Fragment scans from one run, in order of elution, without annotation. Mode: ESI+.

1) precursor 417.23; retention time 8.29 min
strong (>30%): 417.2306
medium (5-30%): 95.0854 187.1113 90.9765 177.0902 123.0803 105.0697 109.0650 81.0700 171.1163 357.2059 143.0850 145.1015 382.2050 215.1067 383.1854 400.2148 121.1018 399.2166 173.0957 159.1174 376.3389
weak (<5%): 125.0959 189.0914 119.0852 107.0850 201.1273 307.1692 237.1610 147.1167 161.0971 83.0493 75.9107 116.0002

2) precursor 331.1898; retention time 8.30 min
strong (>30%): 331.1892 313.1784
medium (5-30%): 285.1842 107.0856 285.1503 121.1010 161.0966 291.1556 171.1163 119.0856 211.1111 314.1790 256.2634 167.1068 109.1013 133.1012 287.1641 143.0851 267.1738 211.1478 95.0856 93.0700 95.0495 173.0971 157.1011 185.1327 131.0854 149.0963 159.0803 183.1169 187.1119 313.1469 175.1117 105.0705 269.1886 315.1592

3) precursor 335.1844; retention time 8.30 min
strong (>30%): 335.1833 319.1904
medium (5-30%): 133.1013 317.1749 201.1275 301.1791 119.0857 171.1172 95.0855 289.1783 81.0699 121.1013 159.1169 319.1534 109.1011 317.2119 173.1324 161.0956 157.1012 271.1691 93.0699 147.1168 257.1530 85.0646 185.1315 145.1011 255.1733 105.0699 299.1984 135.0804 273.1839 299.1634 187.1115 123.1169 107.0852 175.1116

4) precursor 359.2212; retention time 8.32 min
strong (>30%): 359.2208 197.1329 239.1438
medium (5-30%): 187.1115 199.1112 341.2118 221.1327 211.1483 280.1876 85.0650 281.1892 341.1749 147.0803 189.1275 159.1165 239.1788 215.1434 93.0698 111.0807 299.1992 95.0853 115.0867 105.0701 171.1162 155.0858 135.0804 233.1387 107.0856 143.0850 169.1012 225.1276 145.1015 241.1583 173.0962 213.1271 257.1536

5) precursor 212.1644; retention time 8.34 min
strong (>30%): 149.1325 81.0701 93.0699 107.0856 195.1380 88.9527 159.1167 212.1642 172.1696 94.0652 145.0425 83.0857
medium (5-30%): 95.0857 88.0758 177.1272 135.1168 121.1013 79.0544 133.1012 166.1592 97.0650 129.0479 99.0805 91.0543 111.0806 147.9896 109.1011 131.0854 117.0699 167.1428 150.1359 85.0650 84.9598 82.0734 160.1200 95.0494

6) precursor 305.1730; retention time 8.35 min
strong (>30%): 305.1728
medium (5-30%): 287.1635 159.1167 259.1690 95.0856 199.1480 109.1012 121.1014 119.0855 245.1526 241.1586 173.1308 81.0700 107.0856 157.1013 287.1978 147.1167 203.1056 145.1015 105.0702 175.1113
weak (<5%): 135.0806 269.1546 173.0966 213.0901 231.1377 243.1367 171.1163 189.1272 133.1014 123.1164 123.0803 217.1576 247.1318 246.1538 227.1414

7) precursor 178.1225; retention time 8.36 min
strong (>30%): 178.1227 119.0492
medium (5-30%): 91.0543 120.0526
weak (<5%): 133.1010

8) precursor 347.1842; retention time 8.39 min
strong (>30%): 347.1838 113.0596
medium (5-30%): 329.1738 119.0856 285.1842 331.1886 301.1790 133.1011 95.0490 283.1684 130.0863 269.1535 123.0805 107.0855 145.1009 80.9481 159.1166 311.1641 109.1010 225.1262 161.0962 313.1793 179.1068 284.1696 330.1759 173.0954 109.0648 287.1642 255.1753 329.2107 147.1169 105.0701 331.1530 165.0542 157.1014 135.0804

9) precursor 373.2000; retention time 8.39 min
strong (>30%): 373.2010
medium (5-30%): 355.1907 107.0856 333.1687 135.0804 309.1826 157.1014 123.0807 145.1015 119.0853 185.0963 79.0543 109.0651 95.0492 95.0853 90.9766 356.1926 171.1171 175.1114 121.0649
weak (<5%): 355.2284 295.1700 187.1099 121.1011 237.1271 355.1531 185.1334 183.1173 279.3015 309.1451 125.0966

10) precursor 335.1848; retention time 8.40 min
strong (>30%): 335.1832
medium (5-30%): 301.1794 145.1011 317.2108 317.1740 289.1789 95.0856 319.1895 159.1172 319.1536 173.1327 119.0855 123.0804 81.0700 133.1012 303.1581 107.0858 197.1323 147.1167 271.1693 121.1012 109.0649 171.1163 201.1273 105.0700 271.2052 243.1369 272.1718 273.1844 149.0960 93.0698 157.1017 189.1279 135.0802 177.0922 255.1750

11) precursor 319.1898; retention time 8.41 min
strong (>30%): 319.1924 301.1790 303.1577 145.1012 163.1117
medium (5-30%): 95.0855 283.1695 157.1012 273.1843 121.1013 119.0856 257.1537 173.1325 171.1165 301.2115 250.0059 161.0963 302.1799 285.1493 231.9947 91.0541 245.1541 159.1174 133.1014 231.1383 301.1441 229.1593 109.0648 243.1381 107.0855 135.1167 189.0901 175.1117 149.0964 135.0804 185.1323

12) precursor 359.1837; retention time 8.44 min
strong (>30%): 359.1821
medium (5-30%): 192.0861 233.1394 133.1015 145.1012 341.1708 159.1170 109.1012 95.0495 157.1007 253.1583 175.1110 109.0648 137.0957 107.0856 341.2083 121.1012 295.1687 159.0802 187.1116 342.2128 342.1745 319.1881
weak (<5%): 81.0700 119.0857 158.0751 166.8254 95.0858 195.1155 75.0252 147.1171 154.9683 83.0859 161.0968 96.9680

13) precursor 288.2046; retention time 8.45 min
strong (>30%): 247.1780
medium (5-30%): 90.9767 248.1814 220.9347
weak (<5%): 265.1889 151.0755

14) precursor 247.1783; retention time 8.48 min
strong (>30%): 247.1781 124.0870
medium (5-30%): 125.0904
weak (<5%): 148.0871 165.1139

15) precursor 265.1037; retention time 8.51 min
strong (>30%): 225.1964
medium (5-30%): 100.1121 265.1043
weak (<5%): 143.1179

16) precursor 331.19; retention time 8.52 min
strong (>30%): 331.1888 113.0597 313.1796
medium (5-30%): 285.1847 313.1442 171.1164 107.0853 109.1013 157.1015 119.0854 243.1387 267.1738 131.0854 133.1016 229.1229 314.1812 121.1009 143.0860 270.2424 291.1581 109.0649 107.0487 255.1395 105.0697 197.1334 185.0964 225.1281 93.0693 225.1646 159.1167 253.1577 227.1416 81.0703 286.1520 287.1644 95.0856

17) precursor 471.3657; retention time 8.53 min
strong (>30%): 247.1781
medium (5-30%): 248.1813 449.0541
weak (<5%): 405.0629

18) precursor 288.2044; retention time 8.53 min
strong (>30%): 247.1781
medium (5-30%): 248.1814 90.9768
weak (<5%): 220.9347

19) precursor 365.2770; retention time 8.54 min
strong (>30%): 365.2777 307.2714 126.0526 262.2139 240.2322
medium (5-30%): 308.2745 263.2173 241.2356
weak (<5%): 125.0963 127.0560 343.1119 107.0855

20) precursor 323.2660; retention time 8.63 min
strong (>30%): 262.2139 323.2664
medium (5-30%): 263.2173 87.0443
weak (<5%): 107.0853 308.2440

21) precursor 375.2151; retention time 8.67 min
strong (>30%): 375.2182
medium (5-30%): 357.2080 157.1011 343.1523 119.0852 173.1325 93.0700 159.1168 171.1172 109.1016 95.0862 183.1167 339.1950 107.0855 105.0699 187.1114 159.0804 147.0806 225.1285 299.1620 109.0648 95.0488 207.1005 143.0851 329.2102 352.8549 91.0544 341.1752 358.2082 313.1799 131.0858 339.1573 151.0753 130.0871 161.1341 271.1293

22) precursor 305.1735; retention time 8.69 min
strong (>30%): 305.1734 287.1646 159.1171
medium (5-30%): 259.1695 113.0595 119.0855 245.1531 270.2426 133.1013 83.0493 109.1016 145.1007 147.1167 105.0694 185.1326 135.0806 201.1637 107.0860 121.1010 157.1014 95.0856 171.1171 189.1284 199.1486 161.0956 123.0806 187.1112 93.0696 135.1167 95.0492 159.0802 203.1443 131.0861 289.1433 271.1713 107.9667

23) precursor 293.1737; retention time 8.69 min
strong (>30%): 293.1733 109.1012 275.1637
medium (5-30%): 81.0701 119.0854 276.1640 175.1119 133.1008 107.0856 109.0649 105.0697 247.1708 135.0801 147.1169 257.1526 191.1060 121.1008 275.1993 145.1006 173.1324 85.0648 215.1433 131.0857 159.1170 153.0910 187.1117 161.0967 137.0961 151.0746 276.2029 125.0964 123.0805 132.0897 93.0701 259.1640 102.0472

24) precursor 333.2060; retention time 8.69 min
strong (>30%): 333.2040
medium (5-30%): 317.1735 315.1951 107.0854 271.1684 315.1608 299.1616 109.1012 123.0807 213.1266 95.0853 173.0961 297.1841 93.0701 159.1169 145.1012 287.1990 185.1333 287.1627 121.1010 255.1740 119.0857 187.1115 173.1326 147.1164 187.1479 81.0701 147.0803 131.0855 273.1496 259.1307 269.1543 133.1008 257.1543 215.1430 245.1537

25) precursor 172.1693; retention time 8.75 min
strong (>30%): 172.1696 150.0142 122.0192
medium (5-30%): 132.0035 148.9771 109.1013 99.0033 130.9664 130.0609
weak (<5%): 100.1120 125.9608 116.1070 107.9506 128.1438

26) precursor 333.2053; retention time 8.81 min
strong (>30%): 333.2050 95.0856 159.1170 315.1955 107.0856 287.2011 145.1012 171.1167 317.1749
medium (5-30%): 121.1014 93.0701 133.1010 316.1955 109.1012 187.1115 299.1644 147.1171 185.1320 81.0700 199.1114 135.0802 297.1847 231.1386 105.0702 211.1476 163.1120 273.1843 257.1527 161.0961 143.0859 315.1621 271.1704 227.1436 173.1323 149.0963 97.0646

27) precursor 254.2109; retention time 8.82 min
strong (>30%): 254.2114 195.1373 95.0855 109.1013 121.1009 208.2059
medium (5-30%): 81.0700 135.1165 100.0758 107.0855 191.1789 83.0857 93.0700 152.1433 138.1279 151.1482 149.1328 137.0959 237.1844 97.1013 125.0962 119.0852 195.1198 159.1168 97.0647 133.1008 218.1889 209.1337 111.0803 114.0912 85.0650 139.0755 86.0602 124.1123
weak (<5%): 209.1898 209.2085

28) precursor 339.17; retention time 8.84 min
strong (>30%): 339.1750 149.0234
medium (5-30%): 177.0548 324.1514 257.0598 150.0270
weak (<5%): 105.0337 159.1165 130.0863 239.0496

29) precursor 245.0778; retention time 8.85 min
strong (>30%): 245.0783
weak (<5%): 241.0020 197.0122 228.2331 185.1324 222.9918

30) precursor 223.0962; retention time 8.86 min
strong (>30%): 149.0233
medium (5-30%): 177.0545 150.0265
weak (<5%): 178.0579

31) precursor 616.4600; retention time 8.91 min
strong (>30%): 117.0909 175.1329
medium (5-30%): 233.1757 115.0753 447.3473 118.0946
weak (<5%): 176.1363

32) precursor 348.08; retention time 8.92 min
strong (>30%): 307.0481 269.0328 225.0435 325.0590 251.0224
medium (5-30%): 243.0537 84.9598 308.0514 326.0628 270.0360 207.0327 226.0470 197.0120 331.1885 252.0254 103.0066 257.1532 313.1768 348.0756
weak (<5%): 121.0173 285.1841 244.0570 203.1063 215.0231 303.1951 219.1015 287.0433 193.0858 102.9701 181.0176 123.0804 233.0123

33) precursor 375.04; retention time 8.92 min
strong (>30%): 245.0782
medium (5-30%): 130.0862 246.0815 84.0809

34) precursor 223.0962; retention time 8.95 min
strong (>30%): 149.0232
medium (5-30%): 177.0545 150.0266
weak (<5%): 178.0579

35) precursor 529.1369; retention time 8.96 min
strong (>30%): 307.0481 325.0591 269.0329 225.0435
medium (5-30%): 251.0224 308.0512 243.0541 326.0619 84.9597 270.0362 348.0757
weak (<5%): 207.0332 252.0259 226.0466 197.0125

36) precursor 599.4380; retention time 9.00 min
strong (>30%): 117.0909 175.1325
medium (5-30%): 115.0751 447.3494 118.0946 552.0345 285.8247 309.8981 95.0860 153.1829 233.1734 406.2159
weak (<5%): 261.8678 133.8226 133.8378 77.0667

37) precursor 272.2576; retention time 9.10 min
strong (>30%): 272.2582 100.0757
medium (5-30%): 254.2478 231.1360 101.0790
weak (<5%): 104.0706 255.2513

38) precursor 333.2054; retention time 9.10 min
strong (>30%): 333.2052 317.1741 119.0855 315.1960
medium (5-30%): 121.1012 95.0856 107.0857 287.2012 299.1645 297.1849 105.0699 93.0700 81.0702 161.0961 157.1014 194.1142 271.1700 171.1169 315.1609 185.1321 133.1013 159.1172 201.1276 234.1464 109.0649 109.1014 123.0799 298.1872 135.0801 147.1169 279.2323 203.1072 316.1968 183.1170 297.1486 187.1115

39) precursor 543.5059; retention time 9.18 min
strong (>30%): 272.2582
medium (5-30%): 100.0757 273.2616

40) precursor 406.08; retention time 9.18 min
strong (>30%): 278.1723
medium (5-30%): 246.1466 279.1768 248.1621
weak (<5%): 264.1571

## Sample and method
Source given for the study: environmental samples
Acquired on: Q Exactive
Preparation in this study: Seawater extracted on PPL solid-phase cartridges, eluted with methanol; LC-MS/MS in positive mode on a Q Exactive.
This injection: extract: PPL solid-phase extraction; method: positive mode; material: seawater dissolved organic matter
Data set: Marine DOM Hawaii K-Bay Survey
Tags: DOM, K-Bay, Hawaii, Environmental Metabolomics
